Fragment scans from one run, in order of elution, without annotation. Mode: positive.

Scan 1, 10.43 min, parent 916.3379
strong (>30%): 611.876 612.884 916.338
medium (5-30%): 613.888
weak (<5%): 610.870 614.888

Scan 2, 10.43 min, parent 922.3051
strong (>30%): 922.295
weak (<5%): 603.545 612.888 613.888 614.896 615.904 615.922 616.888 617.905 623.478 625.516 633.854 634.861

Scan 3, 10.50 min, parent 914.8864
strong (>30%): 601.518 615.534 617.550
medium (5-30%): 589.517 591.533 599.504 603.534 627.534 629.549 897.789
weak (<5%): 587.501

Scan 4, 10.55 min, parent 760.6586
strong (>30%): 184.075 760.650
medium (5-30%): 88.078 185.081
weak (<5%): 88.112 370.354

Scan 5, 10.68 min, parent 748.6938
strong (>30%): 100.114 748.695
weak (<5%): 83.087 319.197 369.352 370.354

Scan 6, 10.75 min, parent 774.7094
strong (>30%): 100.112 774.707
medium (5-30%): 184.075 370.341
weak (<5%): 184.061 345.210 385.278

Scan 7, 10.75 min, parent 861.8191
strong (>30%): 562.525 563.540 564.540 566.564 577.517 579.534 588.537 605.553 844.777
medium (5-30%): 265.252 538.537 560.516 561.530 573.494 574.489 576.520 579.564 587.540 590.563 601.504 602.518 760.590

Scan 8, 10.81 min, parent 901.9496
strong (>30%): 601.515 602.521 603.528 604.534
medium (5-30%): 600.520 602.622 884.775

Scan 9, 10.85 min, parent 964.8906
strong (>30%): 116.143
medium (5-30%): 116.109 599.502 601.518 665.560 667.567 947.801 947.839
weak (<5%): 88.111 667.600 669.580

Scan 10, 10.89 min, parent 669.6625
strong (>30%): 369.351 370.355

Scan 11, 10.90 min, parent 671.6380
strong (>30%): 370.355 371.358 372.362 671.639
medium (5-30%): 303.229 369.352

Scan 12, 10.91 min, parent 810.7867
strong (>30%): 184.073 537.523 750.574
medium (5-30%): 321.212 369.354 370.355 381.235 382.233 551.501 749.563 793.765 810.783

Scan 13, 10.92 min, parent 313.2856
strong (>30%): 91.056 149.024 205.085
medium (5-30%): 121.027

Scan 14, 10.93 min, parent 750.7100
strong (>30%): 100.113 750.709
medium (5-30%): 88.114 369.354 370.354
weak (<5%): 83.088 321.210 381.218 382.227 663.454 715.588

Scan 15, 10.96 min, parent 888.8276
strong (>30%): 589.553 591.569
medium (5-30%): 587.535 601.519 603.533 615.569 871.800

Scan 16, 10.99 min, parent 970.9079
strong (>30%): 599.497 671.593 673.608 953.845
medium (5-30%): 601.515 603.527 675.625 912.804
weak (<5%): 935.839

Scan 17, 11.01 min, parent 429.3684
strong (>30%): 429.370
medium (5-30%): 102.131 165.088 191.108 219.132 369.361 383.333
weak (<5%): 85.104 88.110 89.114 100.115 101.115 103.131 133.104 137.103 145.099 149.101 159.120 175.111 187.109 205.120 233.158

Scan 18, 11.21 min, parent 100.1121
strong (>30%): 55.058 83.088 100.114

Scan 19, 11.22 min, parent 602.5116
strong (>30%): 88.113 602.512
medium (5-30%): 88.076

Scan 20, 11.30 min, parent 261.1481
strong (>30%): 98.976 140.003 141.006 158.997 159.031 160.037
medium (5-30%): 54.990 99.979 142.034 149.067 159.999 160.017 176.024 178.059 183.981 200.926 200.961 201.014 201.059 203.067
weak (<5%): 242.957 244.113

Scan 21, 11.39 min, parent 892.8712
strong (>30%): 591.570 593.587 619.603 892.862
medium (5-30%): 575.376 577.516 605.549 827.656 857.710 875.842
weak (<5%): 563.541

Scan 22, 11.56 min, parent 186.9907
strong (>30%): 104.992 127.956 169.967 186.994
medium (5-30%): 54.945 85.945 113.937 113.956 126.970 145.106 145.963 169.987
weak (<5%): 113.972

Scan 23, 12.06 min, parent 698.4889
strong (>30%): 638.159
medium (5-30%): 309.042 591.375 638.290 698.494

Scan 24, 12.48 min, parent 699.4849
strong (>30%): 699.492
medium (5-30%): 579.535 601.515
weak (<5%): 639.185

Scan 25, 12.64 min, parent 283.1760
strong (>30%): 102.969 114.962 162.989 163.026 171.025
medium (5-30%): 80.947 84.082 96.952 139.016 181.057 181.982 182.088 196.145 199.073 222.991 223.019 223.047 223.086 223.107 223.128 227.087 241.122

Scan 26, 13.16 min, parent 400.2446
strong (>30%): 88.113 400.249
medium (5-30%): 74.098 88.077 279.932 339.968 383.277
weak (<5%): 100.112

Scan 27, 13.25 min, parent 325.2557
strong (>30%): 88.113 325.258
medium (5-30%): 84.082 181.060 208.171 223.108 224.104 224.142 224.175 238.154 242.152 242.185 264.965 264.992 283.155 283.180
weak (<5%): 139.014

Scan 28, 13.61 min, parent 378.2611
strong (>30%): 279.093
medium (5-30%): 100.113 201.047 256.964 257.969 295.181 378.259

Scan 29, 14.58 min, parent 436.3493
strong (>30%): 149.024 391.285
medium (5-30%): 88.113 167.032 213.935 263.058 271.979 279.160 332.020 348.035 353.190 353.220 375.976 376.006 401.302 419.318
weak (<5%): 84.084 263.043

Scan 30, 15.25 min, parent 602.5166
strong (>30%): 88.113 602.508
medium (5-30%): 88.077
weak (<5%): 525.206 537.262 555.262

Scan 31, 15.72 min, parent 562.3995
strong (>30%): 562.398
medium (5-30%): 88.113
weak (<5%): 88.076 475.266 502.119

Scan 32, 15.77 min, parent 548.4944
strong (>30%): 149.060 419.352 475.414 548.502
medium (5-30%): 107.050 163.112 167.070 531.474
weak (<5%): 88.113

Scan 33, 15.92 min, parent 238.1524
strong (>30%): 238.155
medium (5-30%): 84.083 88.114 112.053 137.037 137.074 154.097 155.081 196.108 196.147 221.150
weak (<5%): 76.930 95.027 98.976 99.980 127.090 154.065 155.115 179.079

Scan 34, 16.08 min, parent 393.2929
strong (>30%): 149.023 150.027 151.028 393.293
medium (5-30%): 167.034 168.038 169.038 272.952 281.167 286.980 287.893 297.915 310.167 315.926 332.950 333.024 351.198
weak (<5%): 100.112 271.942 315.019 349.000 357.938

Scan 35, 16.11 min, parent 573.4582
strong (>30%): 59.063 513.243
medium (5-30%): 261.104 261.129 413.268 415.272 490.313 510.234 513.188 513.224

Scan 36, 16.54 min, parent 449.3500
strong (>30%): 59.064
medium (5-30%): 389.005

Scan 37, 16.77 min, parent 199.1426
strong (>30%): 98.976 157.975 158.011 199.144
medium (5-30%): 57.938 85.942 97.994 98.963 113.984 116.948 138.969 157.098 157.952 180.978 181.978
weak (<5%): 157.136

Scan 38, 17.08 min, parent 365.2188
strong (>30%): 263.019 320.977 365.219
medium (5-30%): 80.947 84.083 128.955 180.073 203.056 222.091 222.128 222.957 238.967 238.984 244.892 244.909 244.923 282.148 282.183 304.951 304.977 305.029
weak (<5%): 104.995

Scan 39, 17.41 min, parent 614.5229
strong (>30%): 614.515
medium (5-30%): 100.113 281.014 563.346 579.378 597.379
weak (<5%): 83.088 252.983 266.999 295.036 309.048 549.333 597.463

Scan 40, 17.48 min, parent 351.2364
strong (>30%): 88.115 186.994 263.056 268.999 298.916 333.958 351.236
medium (5-30%): 84.083 104.993 107.968 127.086 155.076 204.018 205.013 208.107 247.045 256.905 265.960 274.980 287.887 288.891 316.927

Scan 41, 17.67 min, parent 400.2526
strong (>30%): 88.114 400.251
medium (5-30%): 74.099 88.077 339.973 383.282
weak (<5%): 279.930

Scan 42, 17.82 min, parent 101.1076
strong (>30%): 101.110
medium (5-30%): 55.057 56.061 59.063 84.090
weak (<5%): 83.086

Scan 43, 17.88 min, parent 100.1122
strong (>30%): 55.058 83.088 100.114
weak (<5%): 53.042

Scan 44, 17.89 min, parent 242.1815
strong (>30%): 141.063 159.147
medium (5-30%): 59.064 83.089 84.080 113.033 127.090 182.091 200.096 200.132
weak (<5%): 180.979 181.985

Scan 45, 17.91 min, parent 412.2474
strong (>30%): 100.113 412.247
medium (5-30%): 83.088

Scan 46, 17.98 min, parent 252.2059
strong (>30%): 126.067 168.113 210.163 235.172 252.207
medium (5-30%): 84.083 101.063 102.128 109.038 127.052 149.022 150.028 150.105 151.088 168.044 168.075 169.095 169.116 179.106 210.087 210.124 217.148

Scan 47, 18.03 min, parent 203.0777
strong (>30%): 82.999 101.008 143.056
medium (5-30%): 98.099 101.946 128.953 143.020 146.068 161.089 162.038
weak (<5%): 173.109

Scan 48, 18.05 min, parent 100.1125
strong (>30%): 55.058 83.088 100.115
medium (5-30%): 53.043

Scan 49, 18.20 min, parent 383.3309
strong (>30%): 383.331
medium (5-30%): 130.932 174.922 322.985
weak (<5%): 112.922 154.933 172.977 180.977 197.129 198.960 218.914 218.945 234.979 256.967 260.965 261.033 262.944 277.019 278.970 323.008 338.998 339.028

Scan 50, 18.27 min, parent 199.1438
strong (>30%): 98.977 157.973 158.010 199.144
medium (5-30%): 57.938 97.993 98.961 116.937 116.950 126.970 138.968 140.005 157.096 180.978
weak (<5%): 138.956

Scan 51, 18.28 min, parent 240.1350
strong (>30%): 127.088 180.980 240.136
medium (5-30%): 85.042 149.023 158.012 181.098 198.087
weak (<5%): 85.054 98.976 106.033 114.033 153.078 164.086 198.117 198.130 223.118

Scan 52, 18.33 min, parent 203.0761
strong (>30%): 83.000 101.008 143.018 143.055
medium (5-30%): 101.949 102.090 111.003 128.956 142.981 143.034 162.031
weak (<5%): 117.979 120.936 125.090

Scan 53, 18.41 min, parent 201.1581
strong (>30%): 98.976 99.979 201.161
medium (5-30%): 54.989 59.932 84.083 100.958 117.110 140.002 141.007 141.041 142.083 159.036 159.115 159.971
weak (<5%): 100.113 118.945

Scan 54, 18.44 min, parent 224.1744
strong (>30%): 93.071 140.076 141.103 141.141 164.116 182.095 182.130 182.154
medium (5-30%): 82.067 91.051 95.031 123.056 140.123 149.030

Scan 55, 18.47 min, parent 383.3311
strong (>30%): 383.331
medium (5-30%): 112.924 130.933 172.980 219.024 322.992 339.008
weak (<5%): 100.117 170.968 174.922 216.969 218.919 218.946 218.964 234.976 256.965 262.900 277.010 278.971 322.956 339.038 365.316

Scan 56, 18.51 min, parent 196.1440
strong (>30%): 113.951 154.977 196.143
medium (5-30%): 69.963 71.941 112.051 154.098

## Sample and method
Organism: Homo sapiens
Clinical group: scleroderma with PAH
Material: plasma
Treatment: rest
Method: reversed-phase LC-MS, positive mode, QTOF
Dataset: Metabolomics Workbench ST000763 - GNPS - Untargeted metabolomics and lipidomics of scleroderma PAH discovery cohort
